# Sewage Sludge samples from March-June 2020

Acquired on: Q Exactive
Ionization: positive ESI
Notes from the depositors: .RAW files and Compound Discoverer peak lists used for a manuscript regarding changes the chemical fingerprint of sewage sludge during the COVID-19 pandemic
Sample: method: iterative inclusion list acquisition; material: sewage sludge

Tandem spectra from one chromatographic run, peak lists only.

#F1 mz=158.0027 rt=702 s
Mass | 59.9142 | 76.8922 | 78.9976 | 92.0104 | 97.0080 | 106.9924 | 125.0025
Relative | 0.03 | 0.02 | 0.03 | 0.03 | 0.26 | 0.14 | 1.00

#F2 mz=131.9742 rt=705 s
Mass | 62.9298 | 72.0816 | 86.0970 | 90.9039 | 99.0039 | 100.0247 | 108.9144 | 121.9661 | 122.0194 | 126.9247
Relative | 0.15 | 0.08 | 1.00 | 0.57 | 0.11 | 0.06 | 0.16 | 0.15 | 0.17 | 0.11

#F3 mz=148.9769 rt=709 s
Mass | 56.0564 | 65.0394 | 82.9395 | 86.0108 | 93.9423 | 103.9491 | 121.0284
Relative | 0.14 | 0.23 | 0.17 | 0.20 | 0.15 | 0.19 | 1.00

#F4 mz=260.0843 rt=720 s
Mass | 86.0968 | 87.0751 | 129.0325 | 178.1148 | 179.1224 | 213.0838 | 214.0915 | 216.0831 | 260.0835
Relative | 0.07 | 0.18 | 0.08 | 0.12 | 0.88 | 1.00 | 0.18 | 0.17 | 0.14

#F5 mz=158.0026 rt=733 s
Mass | 97.0081 | 106.9922 | 114.1055 | 125.0025 | 143.0126
Relative | 0.32 | 0.16 | 0.03 | 1.00 | 0.03

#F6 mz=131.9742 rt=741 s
Mass | 62.9298 | 86.0970 | 90.9037 | 97.0097 | 99.0035 | 108.9142 | 121.9665 | 122.0192 | 126.9244 | 131.9744
Relative | 0.14 | 1.00 | 0.56 | 0.13 | 0.09 | 0.13 | 0.12 | 0.16 | 0.15 | 0.08

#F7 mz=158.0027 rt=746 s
Mass | 51.9064 | 65.9632 | 87.0921 | 94.9767 | 97.0080 | 106.9924 | 125.0025
Relative | 0.02 | 0.03 | 0.05 | 0.03 | 0.29 | 0.13 | 1.00

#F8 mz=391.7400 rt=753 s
Mass | 57.0709 | 71.0863 | 89.0602 | 98.9267 | 149.0231 | 150.0268 | 167.0340 | 305.2371
Relative | 0.10 | 0.13 | 0.02 | 0.02 | 1.00 | 0.07 | 0.10 | 0.02

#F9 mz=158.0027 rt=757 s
Mass | 78.9976 | 86.9994 | 97.0081 | 106.9922 | 125.0025 | 142.8401
Relative | 0.03 | 0.02 | 0.32 | 0.19 | 1.00 | 0.03

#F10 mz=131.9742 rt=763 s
Mass | 62.9297 | 86.0970 | 90.9038 | 90.9482 | 99.0038 | 108.9140 | 116.8837 | 121.9663 | 122.0194 | 126.9245
Relative | 0.13 | 1.00 | 0.73 | 0.07 | 0.12 | 0.13 | 0.06 | 0.16 | 0.25 | 0.13

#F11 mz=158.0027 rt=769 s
Mass | 78.9974 | 92.0119 | 97.0080 | 106.9921 | 124.0463 | 125.0025
Relative | 0.04 | 0.05 | 0.35 | 0.13 | 0.03 | 1.00

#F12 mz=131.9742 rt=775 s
Mass | 62.9299 | 65.0811 | 72.0815 | 86.0970 | 90.9037 | 108.9141 | 121.9662 | 122.0193 | 126.9241 | 131.9752
Relative | 0.19 | 0.06 | 0.09 | 1.00 | 0.64 | 0.08 | 0.16 | 0.25 | 0.16 | 0.10

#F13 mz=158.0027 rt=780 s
Mass | 71.1015 | 78.9977 | 97.0081 | 106.9922 | 125.0025
Relative | 0.03 | 0.03 | 0.35 | 0.17 | 1.00

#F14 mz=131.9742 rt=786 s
Mass | 62.9299 | 86.0970 | 90.9037 | 90.9482 | 97.0096 | 108.9143 | 121.9664 | 122.0193 | 126.9244 | 131.9740
Relative | 0.17 | 1.00 | 0.63 | 0.09 | 0.10 | 0.10 | 0.26 | 0.20 | 0.17 | 0.09

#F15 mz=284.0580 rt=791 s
Mass | 104.0788 | 108.9591 | 187.0048 | 205.0161 | 211.1765 | 220.0742 | 225.0212 | 243.0299 | 261.0415 | 279.0522
Relative | 0.07 | 0.06 | 0.13 | 0.07 | 0.06 | 0.06 | 0.11 | 0.08 | 1.00 | 0.13

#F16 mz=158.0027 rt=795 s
Mass | 92.0107 | 97.0081 | 102.9687 | 106.9923 | 125.0026 | 138.9389
Relative | 0.03 | 0.34 | 0.04 | 0.12 | 1.00 | 0.04

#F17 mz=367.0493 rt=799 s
Mass | 91.0547 | 113.9643 | 164.9996 | 166.9783 | 183.0096 | 206.0264 | 226.9149 | 238.0431 | 250.0157 | 330.7133
Relative | 0.20 | 0.07 | 1.00 | 0.07 | 0.08 | 0.08 | 0.07 | 0.70 | 0.20 | 0.07

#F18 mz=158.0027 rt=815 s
Mass | 78.9976 | 97.0080 | 106.9920 | 108.9506 | 111.0792 | 125.0025 | 130.0652
Relative | 0.03 | 0.32 | 0.14 | 0.03 | 0.02 | 1.00 | 0.03

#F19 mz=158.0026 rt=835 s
Mass | 69.9550 | 97.0080 | 106.9922 | 125.0024 | 139.0226
Relative | 0.02 | 0.25 | 0.12 | 1.00 | 0.02

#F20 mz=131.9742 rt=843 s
Mass | 62.9298 | 86.0970 | 90.9037 | 97.0095 | 98.0075 | 99.0036 | 108.9140 | 121.9663 | 122.0194 | 126.9246
Relative | 0.29 | 1.00 | 0.60 | 0.08 | 0.07 | 0.12 | 0.12 | 0.30 | 0.37 | 0.18

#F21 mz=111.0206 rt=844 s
Mass | 55.0552 | 69.0707 | 69.9342 | 78.9951 | 78.9989 | 87.0046 | 88.0047 | 97.0099 | 106.0152 | 111.0208
Relative | 0.08 | 0.05 | 0.06 | 0.32 | 0.06 | 0.08 | 0.46 | 1.00 | 0.25 | 0.39

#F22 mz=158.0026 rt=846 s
Mass | 97.0079 | 106.9920 | 125.0025 | 138.8320
Relative | 0.34 | 0.20 | 1.00 | 0.03

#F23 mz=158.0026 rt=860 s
Mass | 78.9976 | 97.0081 | 106.9924 | 125.0025
Relative | 0.03 | 0.32 | 0.16 | 1.00

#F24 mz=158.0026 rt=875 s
Mass | 78.0934 | 97.0081 | 106.9924 | 106.9981 | 125.0025
Relative | 0.02 | 0.36 | 0.16 | 0.03 | 1.00

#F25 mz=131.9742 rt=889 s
Mass | 62.9298 | 86.0969 | 90.9036 | 97.0096 | 99.0035 | 108.9139 | 113.9640 | 121.9662 | 122.0194 | 126.9241
Relative | 0.11 | 1.00 | 0.69 | 0.11 | 0.09 | 0.12 | 0.09 | 0.17 | 0.28 | 0.15

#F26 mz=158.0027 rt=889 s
Mass | 65.9182 | 78.9979 | 97.0080 | 101.0332 | 106.9924 | 125.0025 | 142.8714
Relative | 0.02 | 0.03 | 0.28 | 0.02 | 0.11 | 1.00 | 0.03

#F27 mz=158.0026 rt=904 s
Mass | 97.0081 | 106.9857 | 106.9921 | 112.9457 | 120.8633 | 125.0025 | 143.0112
Relative | 0.30 | 0.02 | 0.17 | 0.03 | 0.04 | 1.00 | 0.03

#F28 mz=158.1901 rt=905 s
Mass | 55.9352 | 57.0709 | 97.0079 | 106.9922 | 125.0025 | 128.9505 | 146.9619 | 153.9556 | 158.1901
Relative | 0.06 | 0.02 | 0.24 | 0.08 | 0.60 | 0.03 | 0.06 | 0.05 | 1.00

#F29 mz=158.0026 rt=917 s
Mass | 57.0708 | 71.0862 | 97.0081 | 106.0423 | 106.9922 | 125.0026
Relative | 0.15 | 0.11 | 0.37 | 0.03 | 0.16 | 1.00

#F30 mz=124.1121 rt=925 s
Mass | 55.9352 | 67.0551 | 79.0548 | 81.0704 | 82.0659 | 83.0609 | 92.0085 | 92.0135 | 107.0861 | 124.1119
Relative | 0.20 | 0.10 | 0.22 | 0.11 | 0.10 | 0.28 | 0.11 | 0.13 | 0.16 | 1.00

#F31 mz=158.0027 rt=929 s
Mass | 58.0153 | 97.0080 | 106.9923 | 125.0025
Relative | 0.03 | 0.30 | 0.17 | 1.00

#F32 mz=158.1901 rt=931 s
Mass | 50.8976 | 55.0409 | 55.9353 | 97.0080 | 106.9919 | 125.0024 | 128.9505 | 146.9608 | 158.1902
Relative | 0.03 | 0.03 | 0.06 | 0.35 | 0.17 | 1.00 | 0.06 | 0.11 | 0.37

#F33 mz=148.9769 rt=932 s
Mass | 65.0393 | 76.9373 | 93.0698 | 105.0337 | 110.0527 | 121.0285
Relative | 0.24 | 0.16 | 0.19 | 0.24 | 0.17 | 1.00

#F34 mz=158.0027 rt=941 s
Mass | 51.0356 | 76.9266 | 78.9977 | 97.0080 | 106.9922 | 112.0762 | 125.0025 | 131.0402 | 152.9143
Relative | 0.02 | 0.03 | 0.03 | 0.30 | 0.16 | 0.03 | 1.00 | 0.03 | 0.03

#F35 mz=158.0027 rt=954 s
Mass | 70.8824 | 79.0344 | 97.0081 | 106.9919 | 125.0025
Relative | 0.03 | 0.02 | 0.34 | 0.17 | 1.00

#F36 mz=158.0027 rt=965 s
Mass | 97.0080 | 106.9922 | 125.0025
Relative | 0.32 | 0.15 | 1.00

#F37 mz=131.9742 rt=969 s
Mass | 62.9299 | 69.0706 | 86.0970 | 90.9037 | 97.0087 | 99.0036 | 108.9141 | 121.9661 | 122.0192 | 126.9241
Relative | 0.17 | 0.05 | 1.00 | 0.56 | 0.09 | 0.17 | 0.11 | 0.14 | 0.25 | 0.11

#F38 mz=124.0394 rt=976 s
Mass | 55.9352 | 83.0609 | 90.9480 | 96.0448 | 98.9436 | 124.0393
Relative | 0.09 | 0.11 | 0.06 | 0.10 | 0.04 | 1.00

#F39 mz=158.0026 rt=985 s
Mass | 67.0345 | 92.0138 | 97.0079 | 106.9923 | 125.0025
Relative | 0.03 | 0.03 | 0.30 | 0.16 | 1.00

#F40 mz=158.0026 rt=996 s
Mass | 90.1238 | 97.0080 | 106.9924 | 125.0025 | 139.1254 | 158.0026
Relative | 0.03 | 0.37 | 0.15 | 1.00 | 0.02 | 0.04

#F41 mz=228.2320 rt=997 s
Mass | 92.0100 | 112.9976 | 175.1538 | 228.2317
Relative | 0.10 | 0.08 | 0.07 | 1.00

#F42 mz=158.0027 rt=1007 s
Mass | 62.0608 | 90.0379 | 97.0080 | 106.0083 | 106.9922 | 125.0025
Relative | 0.02 | 0.03 | 0.29 | 0.03 | 0.16 | 1.00

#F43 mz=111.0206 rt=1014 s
Mass | 55.0187 | 55.0552 | 78.9950 | 78.9989 | 83.0496 | 88.0047 | 97.0100 | 106.0046 | 106.0150 | 111.0210
Relative | 0.05 | 0.10 | 0.28 | 0.05 | 0.05 | 0.39 | 1.00 | 0.05 | 0.15 | 0.39

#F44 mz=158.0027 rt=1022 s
Mass | 71.0988 | 97.0080 | 106.9922 | 125.0026
Relative | 0.03 | 0.27 | 0.14 | 1.00

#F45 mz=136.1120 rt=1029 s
Mass | 91.0544 | 136.1119
Relative | 0.11 | 1.00

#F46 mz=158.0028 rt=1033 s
Mass | 54.0453 | 61.9622 | 64.0299 | 97.0080 | 106.9924 | 108.0417 | 125.0025
Relative | 0.03 | 0.03 | 0.02 | 0.33 | 0.19 | 0.03 | 1.00

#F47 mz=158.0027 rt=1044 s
Mass | 82.1185 | 89.1057 | 90.9467 | 92.0126 | 97.0080 | 106.9923 | 125.0025
Relative | 0.03 | 0.03 | 0.03 | 0.05 | 0.36 | 0.13 | 1.00

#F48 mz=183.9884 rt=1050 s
Mass | 54.0659 | 165.9778 | 183.9886
Relative | 0.07 | 1.00 | 0.48

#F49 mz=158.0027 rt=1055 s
Mass | 92.0106 | 97.0080 | 106.9922 | 125.0025 | 147.1174
Relative | 0.03 | 0.32 | 0.15 | 1.00 | 0.03

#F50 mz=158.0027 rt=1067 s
Mass | 92.0091 | 92.0141 | 97.0079 | 106.9923 | 125.0025 | 152.9967
Relative | 0.03 | 0.03 | 0.39 | 0.14 | 1.00 | 0.03

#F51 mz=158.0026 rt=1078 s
Mass | 56.9660 | 76.1014 | 78.9978 | 92.0127 | 97.0081 | 103.9856 | 106.9923 | 125.0026
Relative | 0.03 | 0.03 | 0.02 | 0.04 | 0.36 | 0.02 | 0.17 | 1.00

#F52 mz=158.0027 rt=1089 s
Mass | 70.9320 | 92.0120 | 97.0080 | 106.1333 | 106.9923 | 125.0026
Relative | 0.03 | 0.05 | 0.32 | 0.03 | 0.15 | 1.00

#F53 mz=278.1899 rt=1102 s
Mass | 86.0969 | 186.1284 | 200.1438 | 201.1508 | 234.1272 | 248.1425 | 249.1507 | 278.1898
Relative | 0.01 | 0.01 | 0.01 | 0.01 | 0.10 | 0.01 | 0.15 | 1.00

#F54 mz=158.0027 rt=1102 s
Mass | 92.0127 | 97.0080 | 106.9922 | 125.0025 | 139.9066
Relative | 0.05 | 0.36 | 0.15 | 1.00 | 0.04

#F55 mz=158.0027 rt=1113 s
Mass | 78.9977 | 97.0080 | 106.9925 | 125.0025 | 142.1418
Relative | 0.03 | 0.35 | 0.17 | 1.00 | 0.03

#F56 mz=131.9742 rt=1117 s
Mass | 62.9299 | 86.0969 | 90.9038 | 99.0035 | 100.0245 | 108.9141 | 118.0353 | 121.9663 | 122.0191 | 126.9242
Relative | 0.18 | 1.00 | 0.81 | 0.18 | 0.09 | 0.18 | 0.12 | 0.28 | 0.30 | 0.13

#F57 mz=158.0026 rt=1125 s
Mass | 63.0239 | 78.9975 | 97.0080 | 106.9925 | 125.0025
Relative | 0.03 | 0.04 | 0.30 | 0.17 | 1.00

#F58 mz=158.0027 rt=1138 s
Mass | 78.9980 | 97.0080 | 106.9922 | 120.9618 | 125.0025 | 137.9301
Relative | 0.03 | 0.33 | 0.17 | 0.03 | 1.00 | 0.03

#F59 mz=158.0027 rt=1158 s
Mass | 53.0029 | 71.0863 | 97.0079 | 106.9920 | 125.0025
Relative | 0.03 | 0.04 | 0.32 | 0.15 | 1.00

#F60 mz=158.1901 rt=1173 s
Mass | 55.9353 | 97.0081 | 106.9923 | 125.0026 | 125.9616 | 128.9514 | 146.9613 | 152.1060 | 153.9562 | 158.1902
Relative | 0.08 | 0.41 | 0.11 | 1.00 | 0.04 | 0.04 | 0.08 | 0.04 | 0.07 | 0.12
